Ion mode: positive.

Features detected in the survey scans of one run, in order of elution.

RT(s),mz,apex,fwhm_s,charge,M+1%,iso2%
1012,487.368,2.8e1,3,-,-,-
1012,111.020,2.3e1,6,-,-,-
1012,504.457,1.6e1,5,-,-,-
1012,261.133,1.6e1,4,-,-,-
1012,540.437,1.4e1,5,-,-,-
1013,609.619,4.3e1,6,-,-,-
1013,690.676,3.8e1,5,-,-,-
1013,670.624,3.4e1,14,-,-,-
1013,399.317,3.3e1,6,-,-,-
1013,545.484,3.1e1,3,-,-,-
1013,572.520,2.8e1,5,-,-,-
1013,704.708,2.5e1,4,-,-,-
1013,747.750,1.1e1,4,-,-,-
1013,182.192,5.1e1,13,-,-,-
1013,399.308,4.3e1,7,-,-,-
1013,623.633,2.9e1,5,-,-,-
1013,506.472,2.5e1,8,-,-,-
1013,359.248,1.2e1,4,-,-,-
1014,550.527,5.2e1,5,-,-,-
1014,662.644,4.8e1,6,1,57,-
1014,182.190,4.8e1,6,-,-,-
1014,682.660,3.0e1,3,-,-,-
1014,341.265,2.3e1,5,-,-,-
1014,505.456,1.9e1,6,-,-,-
1014,676.660,4.1e1,4,-,-,-
1014,686.653,3.6e1,6,-,-,-
1014,684.636,3.3e1,7,-,-,-
1014,598.630,2.1e1,3,-,-,-
1014,517.435,2.0e1,6,-,-,-
1014,436.356,1.9e1,4,-,-,-
1015,644.601,4.7e1,4,-,-,-
1015,574.531,3.9e1,7,-,-,-
1015,599.521,2.9e1,5,-,-,-
1015,136.026,1.5e1,9,-,-,-
1015,524.518,4.9e1,14,-,-,-
1015,103.960,2.0e1,3,-,-,-
1015,485.380,1.9e1,4,-,-,-
1015,542.451,1.7e1,3,-,-,-
1016,564.553,5.3e1,4,-,-,-
1016,313.236,3.6e1,10,-,-,-
1016,498.499,2.4e1,2,-,-,-
1016,579.391,1.5e1,5,-,-,-
1016,579.562,5.2e1,15,-,-,-
1016,548.524,3.8e1,4,-,-,-
1016,703.586,2.4e1,6,-,-,-
1017,673.666,1.9e1,4,-,-,-
1017,605.418,1.8e1,5,-,-,-
1017,105.958,9.9e0,5,-,-,-
1018,628.576,4.4e1,5,-,-,-
1018,567.568,4.2e1,4,-,-,-
1018,560.521,3.7e1,3,-,-,-
1018,613.565,2.9e1,4,-,-,-
1018,519.462,2.4e1,6,-,-,-
1018,394.317,1.7e1,4,-,-,-
1018,513.525,1.0e1,3,-,-,-
1018,631.587,4.2e1,6,-,-,-
1018,688.678,4.2e1,9,-,-,-
1018,581.586,3.9e1,8,-,-,-
1018,647.625,3.6e1,12,-,-,-
1018,700.673,2.6e1,7,-,-,-
1018,765.493,2.4e1,4,-,-,-
1018,102.125,2.4e1,6,-,-,-
1019,616.573,5.0e1,5,-,-,-
1019,512.505,3.3e1,4,-,-,-
1019,645.623,2.4e1,3,-,-,-
1019,621.620,4.5e1,3,-,-,-
1019,385.289,3.2e1,4,-,-,-
1019,657.588,2.6e1,5,-,-,-
1019,103.961,2.0e1,3,-,-,-
1020,509.476,2.4e1,3,-,-,-
1020,643.577,3.1e1,3,-,-,-
1021,697.658,4.2e1,5,-,-,-
1021,193.159,4.2e1,4,-,-,-
1021,303.307,3.5e1,3,-,-,-
1021,175.146,3.5e1,3,-,-,-
1021,585.503,2.5e1,4,-,-,-
1021,661.501,1.7e1,5,-,-,-
1021,501.398,1.5e1,6,-,-,-
1021,539.541,3.2e1,4,-,-,-
1021,506.467,2.4e1,7,-,-,-
1021,484.391,2.1e1,3,-,-,-
1022,567.560,4.5e1,7,-,-,-
1022,716.692,3.9e1,4,-,-,-
1022,717.713,1.4e1,5,-,-,-
1022,512.519,4.2e1,10,-,-,-
1022,546.503,3.4e1,4,-,-,-
1022,698.660,3.4e1,7,-,-,-
1022,443.339,3.2e1,10,-,-,-
1022,528.423,2.3e1,3,-,-,-
1023,617.578,5.2e1,3,-,-,-
1023,659.625,3.9e1,8,-,-,-
1023,642.586,3.8e1,6,-,-,-
1023,537.522,3.8e1,4,-,-,-
1023,429.319,3.2e1,5,-,-,-
1023,521.485,2.9e1,6,-,-,-
1023,482.465,2.8e1,5,-,-,-
1023,494.459,2.7e1,13,-,-,-
1023,626.658,2.4e1,4,-,-,-
1023,597.517,2.1e1,6,-,-,-
1023,743.726,1.9e1,5,-,-,-
